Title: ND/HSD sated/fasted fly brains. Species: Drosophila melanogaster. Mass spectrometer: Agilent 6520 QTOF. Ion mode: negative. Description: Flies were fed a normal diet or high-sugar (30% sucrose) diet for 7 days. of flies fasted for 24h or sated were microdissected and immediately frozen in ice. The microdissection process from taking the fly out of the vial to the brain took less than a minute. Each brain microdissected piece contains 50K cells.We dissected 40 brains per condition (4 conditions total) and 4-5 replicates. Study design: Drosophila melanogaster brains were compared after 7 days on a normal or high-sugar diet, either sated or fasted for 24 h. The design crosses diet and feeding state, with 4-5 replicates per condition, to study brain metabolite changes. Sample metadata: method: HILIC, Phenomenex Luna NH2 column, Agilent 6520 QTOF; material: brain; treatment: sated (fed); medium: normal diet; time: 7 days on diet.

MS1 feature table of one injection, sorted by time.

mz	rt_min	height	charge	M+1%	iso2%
284.263	6.64	8.4e2	-	-	-
406.109	6.67	1.5e3	-	-	-
301.111	6.67	1.4e3	-	-	-
870.262	6.67	7.2e2	-	-	-
375.113	6.67	7.1e2	-	-	-
328.106	6.69	1.5e3	-	-	-
232.923	6.69	7.5e2	-	-	-
249.034	6.71	1.3e3	-	-	-
481.058	6.71	1.2e3	1	24	-
361.114	6.71	9.2e2	-	-	-
297.241	6.71	8.5e2	-	-	-
686.224	6.71	7.1e2	-	-	-
335.101	6.72	1.9e3	-	-	-
340.136	6.72	1.5e3	-	-	-
206.002	6.72	1.2e3	-	-	-
351.077	6.72	9.8e2	-	-	-
516.116	6.72	7.7e2	-	-	-
282.080	6.76	1.2e3	-	-	-
286.187	6.76	1.0e3	-	-	-
235.180	6.76	9.6e2	-	-	-
177.040	6.76	7.7e2	-	-	-
564.108	6.76	6.8e2	-	-	-
453.090	6.77	1.3e3	-	-	-
627.200	6.77	1.2e3	-	-	-
344.120	6.77	1.1e3	-	-	-
150.934	6.77	7.7e2	-	-	-
415.040	6.79	1.4e3	-	-	-
530.116	6.79	7.4e2	-	-	-
151.042	6.79	7.4e2	-	-	-
417.045	6.79	7.0e2	-	-	-
514.138	6.81	1.5e3	-	-	-
335.049	6.81	1.3e3	-	-	-
743.541	6.81	9.2e2	-	-	-
205.088	6.81	7.7e2	-	-	-
437.034	6.86	7.2e2	-	-	-
757.155	6.87	8.7e2	-	-	-
197.154	6.87	6.8e2	-	-	-
627.203	6.89	1.1e3	-	-	-
870.239	6.91	1.3e3	-	-	-
423.036	6.91	1.1e3	-	-	-
